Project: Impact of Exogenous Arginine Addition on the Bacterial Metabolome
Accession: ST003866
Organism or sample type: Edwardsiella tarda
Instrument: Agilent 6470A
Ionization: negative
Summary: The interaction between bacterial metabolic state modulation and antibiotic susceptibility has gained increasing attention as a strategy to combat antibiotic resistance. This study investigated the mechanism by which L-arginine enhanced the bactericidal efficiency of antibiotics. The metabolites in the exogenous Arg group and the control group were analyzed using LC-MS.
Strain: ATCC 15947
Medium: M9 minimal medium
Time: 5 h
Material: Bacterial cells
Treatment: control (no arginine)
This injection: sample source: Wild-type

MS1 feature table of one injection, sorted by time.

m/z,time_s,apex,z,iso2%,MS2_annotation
175.0605,332,3.4e7,1,-,C7H11O5-
130.9913,332,8.8e6,-,-,
419.1577,332,5.8e7,1,3,
277.1225,332,1.5e7,1,4,
319.1328,332,8.3e6,1,-,C13H23N2O5S-
121.0284,333,4.6e8,1,-,
129.0546,334,1.7e8,-,-,
226.9943,334,8.2e6,-,-,C5H2F7O2-
121.0285,334,5.5e8,1,-,
340.2237,335,1.0e7,1,-,diprotin A; C17H31N3O4 [M-H]-
178.0500,335,9.8e6,1,-,
129.0546,335,2.7e8,1,1,
486.2566,335,2.1e7,1,-,C21H36N5O8-
197.0424,335,1.8e7,1,-,
400.1737,335,1.1e7,1,-,
241.0100,335,7.3e6,1,-,
186.1128,337,1.9e7,1,-,C9H16NO3-
163.0392,337,5.3e7,1,-,
157.0496,337,8.8e6,1,-,
383.1585,337,8.3e6,1,-,
135.0439,338,8.1e6,1,-,
231.0270,338,8.0e6,1,-,C10H8NaO5-
371.1473,338,1.1e7,1,-,
358.1983,339,1.4e7,1,-,
354.1321,340,7.9e6,1,-,
149.0234,341,1.4e7,1,-,C8H5O3-
168.9886,341,4.8e7,1,-,
212.9788,341,2.4e7,1,-,C4HF7O2 [M-H]-
558.3149,342,3.3e7,1,6,C25H44N5O9-
172.0970,343,1.3e7,1,-,
392.1826,343,7.8e6,1,-,
197.0813,343,1.7e7,1,-,C10H13O4-
173.0811,343,1.5e7,1,-,
153.0911,343,1.1e7,1,-,
273.0166,344,7.6e6,-,-,
131.0703,344,3.4e7,1,-,
157.0860,344,1.2e7,1,-,C8H13O3-
165.0549,345,4.8e7,1,-,
233.0426,345,6.7e6,1,-,
183.0656,346,9.6e7,1,-,
139.0754,346,1.9e7,1,-,
251.0534,346,7.9e6,1,-,C10H12NaO6-
144.0445,347,3.9e7,1,-,
283.0836,347,2.4e7,1,-,
221.9463,349,1.8e7,1,-,
259.0009,349,1.2e7,1,-,
171.0654,350,2.1e7,1,-,C8H11O4-
518.6184,350,1.4e7,2,-,
570.3506,350,7.7e6,1,-,C27H48N5O8-
180.9884,351,1.4e7,1,33,
168.1020,351,1.2e7,1,-,
244.9850,351,1.1e7,1,-,
138.0186,353,7.4e7,1,-,
116.9273,353,5.1e7,-,-,
241.0729,353,3.6e7,1,-,
323.0130,353,9.6e6,1,-,
276.9912,353,9.4e6,1,-,
192.9885,353,8.4e6,-,-,
309.0603,353,6.8e6,1,-,
187.0970,354,7.8e7,1,-,
209.0789,354,2.4e7,1,-,
291.0071,354,1.2e7,1,-,
171.1019,356,6.9e7,1,-,
239.0896,356,8.4e6,-,-,
116.0494,356,2.4e7,1,-,
178.0500,356,1.1e7,1,-,
144.0656,357,5.8e7,1,-,C6H10NO3-
214.1442,358,1.4e7,1,-,
183.0038,358,1.0e7,-,-,
137.0233,361,1.7e8,1,1,
205.0113,361,1.2e7,-,-,C8H6NaO5-
298.9430,362,3.2e8,1,5,
355.0195,363,7.0e6,-,-,
341.0035,365,9.7e6,-,-,
201.1126,365,1.8e7,1,-,
308.9975,365,1.0e7,-,-,
296.9970,367,7.3e6,-,-,
236.0957,367,1.3e7,1,-,
264.9908,368,8.2e6,-,-,
373.0100,368,8.4e6,1,-,
228.1601,369,3.4e7,1,-,C12H22NO3-
214.1442,370,1.5e7,1,-,C11H20NO3-
152.0342,371,9.4e6,-,-,
215.1282,377,1.4e7,1,-,C11H19O4-
340.1525,377,7.0e6,1,-,C13H27NO7P-
165.0912,379,2.0e8,1,-,
211.0969,380,8.8e6,-,-,C11H15O4-
199.1331,380,7.9e6,1,-,
179.0704,380,6.7e6,-,-,
242.1760,381,1.5e8,1,1,C13H24NO3-
463.2835,381,6.3e7,1,4,C23H44O7P-
310.1633,381,2.0e7,1,-,C14H25NNaO5-
264.1578,381,1.2e7,1,-,
358.9942,383,7.1e6,1,30,
435.9573,384,3.2e7,1,8,
426.1449,386,1.2e7,1,-,C17H24N5O6S-
374.2454,387,1.4e8,1,3,
420.2506,387,5.7e7,1,4,
531.2699,387,7.3e6,-,-,
193.0862,389,1.3e7,1,-,
207.1020,389,1.3e7,1,-,
229.1440,391,9.8e6,1,-,
484.2676,393,1.5e7,1,-,
248.0972,397,6.9e6,-,-,
455.2415,397,2.0e7,1,4,
309.1704,400,8.5e6,1,-,
293.1757,403,1.3e7,1,-,
243.1598,407,9.6e6,1,-,
180.9722,408,1.4e7,-,-,
263.1652,410,7.4e6,1,-,
534.2448,411,8.9e6,1,-,
464.2421,411,3.6e7,1,-,
112.9845,414,7.3e7,-,-,
466.2581,416,5.3e7,1,-,C21H41NO8P-
285.1263,418,3.4e7,1,-,
435.2155,418,3.1e7,1,-,
194.0818,420,3.5e7,1,-,C10H12NO3-
287.2226,423,1.1e7,1,-,
437.2315,423,4.9e7,1,4,
531.2702,433,1.6e7,1,-,
269.1310,433,7.6e6,1,-,
463.2840,434,1.3e8,1,5,C23H44O7P-
466.2573,434,2.7e7,1,4,C21H41NO8P-
266.1033,436,1.1e7,1,-,
343.2600,439,1.6e7,1,2,C18H35N2O4-
233.1542,439,9.7e6,1,-,
115.9195,440,3.6e7,-,-,
130.9431,440,3.0e7,-,-,
100.9324,440,1.0e7,-,-,
132.9222,440,9.9e6,-,-,
112.9845,441,7.3e7,-,-,
248.9603,441,2.1e7,1,2,
174.9553,441,1.7e7,-,-,
316.9477,442,1.6e7,-,-,
387.2863,443,1.3e7,1,3,
112.9848,444,6.7e7,-,-,
437.2309,445,2.2e7,1,3,C20H38O8P-
396.2159,447,3.0e7,1,3,
384.9350,449,8.3e6,-,-,
269.2121,454,1.1e7,1,-,C16H29O3-
484.2326,456,4.6e7,1,4,
396.2161,457,3.7e7,1,3,
112.9845,458,6.8e7,-,-,
221.1540,461,6.8e6,1,-,
256.1915,461,9.8e6,1,-,C14H27NO3 [M-H]-
422.2316,463,2.1e8,1,4,
490.2190,463,3.6e7,1,4,
225.1855,463,1.7e7,1,-,
558.2058,463,9.4e6,1,4,
112.9845,466,6.7e7,-,-,
130.9430,466,3.0e7,-,-,
112.9844,468,6.4e7,-,-,
271.2277,469,6.7e6,1,-,
453.2255,470,9.7e6,1,4,LPG 14:1; C20H39O9P [M-H]-
367.1887,472,1.5e7,1,3,C16H32O7P-
422.2314,473,2.8e8,1,4,
490.2189,473,4.0e7,1,4,
558.2057,473,1.1e7,1,5,
225.1853,473,7.3e6,1,-,
466.2578,475,5.1e7,1,4,C21H41NO8P-
250.1446,476,1.3e7,-,-,
112.9849,479,5.5e7,-,-,
249.1529,481,7.5e7,1,5,
367.1887,481,8.6e6,1,3,C16H32O7P-
112.9848,483,5.9e7,-,-,
453.2255,483,6.8e6,1,3,C20H38O9P-
297.1527,487,2.1e7,1,5,
586.2996,487,1.8e7,1,6,
436.2456,487,9.4e6,1,3,
265.1479,488,3.5e8,1,5,
333.1352,488,2.5e7,1,4,
461.1917,491,1.7e7,1,4,
393.2050,491,1.5e8,1,3,
225.1854,491,1.9e7,1,-,
496.2671,492,7.3e6,1,-,C22H43NO9P-
628.2088,494,6.8e6,1,6,
492.2339,494,9.4e7,1,4,
115.9195,494,3.8e7,-,-,
560.2207,494,1.6e7,1,4,
871.4837,495,2.2e7,1,14,
424.2470,497,3.6e9,1,4,
849.5029,497,2.1e8,1,12,
106.0615,497,3.9e7,-,-,
106.0638,497,1.7e7,-,-,
1274.7565,497,1.7e7,1,26,
482.2506,497,7.2e6,1,-,
106.3123,497,7.0e6,-,-,
227.2012,497,2.6e8,1,1,
524.1711,497,4.5e7,1,8,
214.0476,497,8.5e6,1,-,
243.1957,498,1.1e7,1,-,
424.0753,498,8.9e6,-,-,
537.2940,499,8.0e7,1,5,
586.2991,499,2.5e7,1,8,
438.2615,499,7.1e6,1,-,
560.2209,499,1.3e7,1,5,
436.2449,499,1.0e7,1,-,LPE 15:1; C20H40NO7P [M-H]-
437.2299,500,2.3e7,1,4,
393.2052,501,9.1e7,1,3,
579.2685,501,3.2e7,1,6,
612.3149,501,1.4e7,1,7,C27H51NO12P-
112.9844,503,4.5e7,1,1,
554.2734,503,4.5e7,1,-,C24H45NO11P-
248.9599,503,1.2e7,1,2,
607.1846,503,1.2e7,1,6,
174.9550,503,9.8e6,1,-,
316.9471,503,9.4e6,1,3,
180.9719,503,7.0e6,1,-,
496.2673,505,8.8e6,1,-,C22H43NO9P-
492.2339,506,6.9e7,1,4,
100.9322,507,1.2e7,-,-,
564.3127,507,2.0e7,-,-,
871.4835,507,1.4e7,1,11,
424.2470,508,3.4e9,1,3,
849.5026,508,1.8e8,1,12,
524.1710,508,4.3e7,1,7,
106.0615,508,3.8e7,-,-,
421.6440,508,9.9e6,-,-,
106.3123,508,6.8e6,-,-,
106.0638,509,1.5e7,-,-,
1274.7564,509,1.1e7,1,24,
426.8709,509,9.9e6,-,-,
227.2009,509,9.0e7,1,1,
1300.7714,509,1.1e7,1,21,
875.5180,510,1.4e8,1,13,
112.5654,510,2.8e7,-,-,
438.2616,510,7.2e6,1,-,
1326.7878,511,6.6e6,1,36,
455.2408,511,2.4e8,1,4,
253.2171,511,1.7e8,1,2,
550.1869,511,2.7e7,1,10,
453.1314,511,9.0e6,-,-,
447.4204,511,8.9e6,-,-,
450.2623,512,2.5e9,1,4,
901.5335,512,7.3e7,1,13,
563.3097,512,6.8e7,-,-,
112.5660,512,2.8e7,-,-,
112.5682,513,1.1e7,-,-,
538.2776,513,2.1e7,1,-,
518.2492,514,5.2e7,1,-,
309.1738,514,5.1e7,1,2,
612.3149,514,2.0e7,1,5,
496.2672,514,7.3e6,1,-,C22H43NO9P-
554.2737,515,7.4e7,1,6,C24H45NO11P-
535.2786,515,4.9e7,1,-,
579.2685,516,3.7e7,-,-,
605.2842,516,2.3e7,1,7,
607.1845,516,8.3e6,1,-,
568.2887,516,7.3e6,-,-,C25H47NO11P-
311.1685,517,4.9e7,1,4,
381.2051,517,9.5e7,1,3,C17H34O7P-
452.2415,517,3.9e7,1,3,
580.2906,517,3.2e7,1,-,C26H47NO11P-
152.9946,517,9.4e6,1,-,
112.9844,518,3.8e7,-,-,
248.9599,518,9.0e6,1,-,
174.9550,518,7.0e6,-,-,
522.2834,518,7.0e6,1,-,C24H45NO9P-
316.9471,518,6.9e6,1,-,
518.2492,520,5.5e7,1,-,
586.2373,520,8.0e6,1,-,
520.2673,521,4.5e7,1,-,
564.2577,521,7.2e6,1,-,
466.2561,522,3.1e7,1,4,
550.1869,523,4.1e7,1,9,
923.5149,523,1.1e7,1,11,
447.4173,523,1.0e7,-,-,
451.3017,523,6.7e6,-,-,
450.2626,523,3.6e9,1,4,
455.2405,523,1.9e8,1,4,
901.5340,523,1.7e8,1,14,
253.2168,523,8.8e7,1,2,
538.2775,523,4.2e7,1,5,C24H45NO10P-
112.5655,523,3.9e7,-,-,
552.2936,523,3.5e7,1,6,
438.2618,523,2.2e7,1,4,
112.5680,523,1.6e7,-,-,
1352.8035,523,9.0e6,1,34,
453.1362,523,8.0e6,-,-,
112.8163,523,7.9e6,-,-,
932.5277,523,6.7e6,1,13,
481.2576,524,6.7e8,1,5,
536.2619,524,2.0e7,1,-,
598.2994,524,9.4e6,1,-,C26H49NO12P-
120.3141,524,7.0e6,-,-,
353.1998,524,4.6e7,1,4,
564.2933,524,2.5e7,1,7,
568.2881,524,9.7e6,1,-,C25H47NO11P-
535.2781,525,4.0e7,1,-,
537.2936,525,1.0e7,1,-,
562.2761,525,8.3e6,1,-,
452.2409,525,6.9e7,1,4,
495.1441,525,1.3e7,1,-,
566.2724,525,1.0e7,1,-,C25H45NO11P-
846.4911,526,6.8e7,1,13,
561.2938,526,2.7e7,1,-,
395.2513,526,2.6e7,-,-,
395.3759,526,7.5e6,-,-,
868.4732,526,7.2e6,1,15,
592.2893,526,7.2e6,1,-,C27H47NO11P-
478.2564,526,3.6e7,1,-,
381.2044,527,7.8e7,1,4,
227.2012,528,4.1e8,1,1,
100.9322,528,1.4e7,-,-,
185.0209,528,9.7e6,-,-,
395.2202,528,4.0e9,1,4,C18H36O7P-
791.4488,528,8.6e7,1,11,C36H73O14P2-
777.4332,528,9.8e6,1,12,
392.8798,528,7.6e6,-,-,
463.2074,529,1.2e8,1,4,C19H37NaO9P-
813.4308,529,1.4e7,1,16,
580.2888,530,5.1e7,1,7,C26H47NO11P-
441.2514,530,1.2e7,1,-,
397.5818,530,7.8e6,-,-,
605.2841,530,2.3e7,1,-,
395.0828,530,1.6e7,1,-,
803.4486,530,1.5e7,1,11,
531.1948,530,1.3e7,-,-,
476.2766,530,7.5e6,1,-,LPE 18:2; C23H44NO7P [M-H]-
407.2197,531,1.5e8,1,3,
152.9945,531,1.0e7,-,-,
395.3554,531,8.8e6,-,-,
578.3295,533,6.1e7,1,-,
626.3309,533,6.8e7,1,7,
248.9598,533,7.3e6,-,-,
112.9843,534,3.5e7,1,-,
546.2830,535,3.4e7,1,8,
517.3040,535,1.0e7,1,-,
438.2617,535,6.7e7,1,4,
492.2720,536,2.6e7,1,-,
578.3089,536,2.2e7,1,7,
485.2776,536,8.1e6,1,-,C22H45O9S-
549.2439,536,7.1e6,1,-,
481.2577,537,5.1e8,1,5,
596.3201,537,1.3e7,1,6,
624.3164,537,7.2e6,1,-,
564.2933,537,2.3e7,1,-,
397.5764,537,8.9e6,-,-,
592.3249,537,8.8e6,1,-,C28H51NO10P-
395.1965,537,3.4e7,-,-,
395.2327,538,1.9e8,-,-,
791.4490,538,6.7e7,1,12,
115.9194,538,5.1e7,-,-,
561.2939,538,3.3e7,1,-,
592.2887,538,7.7e6,1,-,C27H47NO11P-
167.0102,538,6.9e6,-,-,
536.2983,539,2.4e7,1,4,
495.1443,539,1.1e7,1,-,
325.1835,539,3.6e7,1,5,
489.2223,539,2.5e7,1,-,C21H39NaO9P-
591.3405,539,9.9e6,1,-,
562.2768,539,7.2e6,-,-,
594.3046,539,6.9e6,1,-,
817.4646,540,7.6e7,1,11,
478.2563,540,5.6e7,1,4,
493.2562,540,2.1e7,1,-,LPG 17:2; C23H43O9P [M-H]-
363.1935,540,7.1e6,1,-,
860.5068,540,4.0e7,1,14,
105.3086,540,3.9e7,-,-,
563.3089,540,7.6e6,1,-,
116.0694,541,4.8e7,-,-,
421.2360,541,3.8e9,1,4,C20H38O7P-
253.2172,541,4.3e8,1,2,
843.4802,541,8.7e7,1,14,C40H77O14P2-
105.3089,541,4.7e7,-,-,
293.1787,541,4.0e7,1,-,C14H29O4S-
521.1600,541,3.2e7,1,8,
105.5596,541,9.6e6,-,-,
464.2171,541,6.8e6,-,-,
886.5229,542,1.8e8,1,14,
564.2025,542,3.6e7,-,-,
1351.8073,542,6.8e6,1,-,
116.0721,542,2.4e7,-,-,
1394.8495,543,1.0e7,1,-,
464.2778,544,5.5e9,1,4,
267.2329,544,3.6e8,1,2,
929.5654,544,2.6e8,1,15,C44H87N2O14P2-
116.0696,544,6.7e7,-,-,
116.3202,544,1.4e7,-,-,
522.2826,544,1.2e7,1,-,C24H45NO9P-
253.2241,544,9.2e6,-,-,
103.2856,544,8.1e6,-,-,
214.0476,544,7.4e6,-,-,
565.2049,544,1.2e7,1,-,
538.3150,544,7.0e6,1,-,
421.3848,545,1.1e7,-,-,
872.5068,545,7.9e6,-,-,
105.3089,545,3.8e7,-,-,
461.3037,545,1.7e7,-,-,
418.6643,545,1.4e7,-,-,
423.8314,545,1.4e7,-,-,
421.2878,545,8.8e6,-,-,
943.5805,545,6.9e6,1,-,
478.2924,546,8.0e7,1,5,
626.3306,546,7.0e7,1,7,C28H53NO12P-
421.2495,547,2.1e8,-,-,
521.2982,547,7.1e6,1,-,
517.3033,548,1.3e7,1,-,
579.3058,548,8.1e6,-,-,
583.3512,548,7.1e6,1,-,
